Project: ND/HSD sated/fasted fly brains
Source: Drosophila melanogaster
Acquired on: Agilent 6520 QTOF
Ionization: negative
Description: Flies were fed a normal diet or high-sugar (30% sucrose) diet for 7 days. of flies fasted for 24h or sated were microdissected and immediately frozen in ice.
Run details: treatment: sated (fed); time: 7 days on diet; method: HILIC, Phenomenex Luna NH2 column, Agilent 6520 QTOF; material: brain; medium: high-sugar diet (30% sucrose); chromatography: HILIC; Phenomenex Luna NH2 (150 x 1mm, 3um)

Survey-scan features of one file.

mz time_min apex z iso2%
285.045 4.94 1.0e3 - -
194.938 4.95 1.9e3 - -
247.046 4.95 1.9e3 - -
254.903 4.95 7.1e2 - -
745.545 4.97 8.5e2 - -
280.981 4.97 6.6e2 - -
363.089 4.99 8.9e2 - -
114.925 5.00 6.5e2 - -
309.157 5.02 1.6e3 - -
286.911 5.02 1.4e3 - -
457.230 5.02 1.3e3 - -
295.264 5.02 9.4e2 - -
376.215 5.04 1.5e3 - -
382.247 5.04 7.1e2 - -
299.155 5.04 6.9e2 - -
120.038 5.05 1.1e3 - -
209.077 5.05 9.1e2 - -
1031.972 5.05 8.2e2 - -
401.233 5.07 1.1e3 - -
286.274 5.07 1.0e3 - -
292.891 5.09 9.6e2 - -
176.931 5.09 7.1e2 - -
138.941 5.09 6.6e2 - -
323.253 5.10 8.4e2 - -
177.038 5.12 8.0e2 - -
192.902 5.17 1.0e3 - -
235.182 5.17 9.9e2 - -
897.492 5.17 7.1e2 - -
941.536 5.19 6.4e2 - -
193.054 5.20 1.4e3 - -
282.406 5.20 6.7e2 - -
261.057 5.24 8.0e2 - -
838.554 5.24 7.6e2 - -
233.043 5.27 7.0e2 - -
941.514 5.29 7.3e2 - -
882.519 5.30 1.8e3 - -
209.068 5.30 1.1e3 - -
691.969 5.30 9.4e2 - -
249.031 5.30 8.9e2 - -
917.488 5.30 8.4e2 - -
687.538 5.30 7.7e2 - -
339.209 5.32 7.9e2 - -
294.182 5.35 8.7e2 - -
285.045 5.35 6.9e2 - -
847.553 5.37 1.3e3 1 -
156.946 5.37 1.1e3 - -
363.090 5.37 1.1e3 - -
741.520 5.37 6.6e2 - -
883.529 5.39 1.8e3 1 -
353.215 5.39 1.3e3 - -
895.475 5.39 1.1e3 - -
242.222 5.39 9.1e2 - -
941.522 5.39 8.9e2 1 -
258.242 5.39 6.4e2 - -
285.102 5.40 1.7e3 - -
899.499 5.40 6.8e2 - -
337.232 5.42 1.7e3 - -
235.180 5.42 1.2e3 - -
361.231 5.42 6.8e2 - -
897.488 5.45 1.5e3 1 -
1031.979 5.47 1.1e3 - -
277.366 5.47 1.0e3 - -
261.060 5.47 9.6e2 - -
939.507 5.47 8.2e2 - -
919.487 5.47 7.7e2 - -
239.077 5.47 7.4e2 - -
224.056 5.50 1.4e3 - -
847.541 5.50 1.1e3 1 50
917.479 5.50 9.1e2 - -
199.169 5.50 8.7e2 - -
984.004 5.50 7.5e2 - -
295.222 5.50 6.6e2 - -
373.205 5.54 1.0e3 - -
339.213 5.54 6.8e2 - -
285.100 5.55 1.8e3 - -
880.504 5.55 1.6e3 - -
877.486 5.55 1.0e3 1 -
283.414 5.55 8.6e2 - -
915.475 5.55 6.9e2 - -
845.530 5.57 1.4e3 - -
230.984 5.57 6.4e2 - -
821.528 5.59 9.2e2 - -
958.982 5.59 7.3e2 - -
205.159 5.60 6.7e2 - -
447.137 5.62 1.1e3 - -
212.075 5.62 7.3e2 - -
377.225 5.62 7.2e2 - -
270.879 5.62 6.9e2 - -
845.519 5.65 1.2e3 1 -
342.112 5.67 1.7e3 - -
691.975 5.67 1.1e3 - -
297.242 5.69 1.4e3 - -
176.980 5.69 9.0e2 - -
843.509 5.69 7.2e2 - -
311.175 5.70 1.3e3 - -
156.944 5.70 1.0e3 - -
292.889 5.70 8.8e2 - -
335.219 5.70 7.6e2 - -
373.202 5.72 7.7e2 - -
917.487 5.72 7.1e2 - -
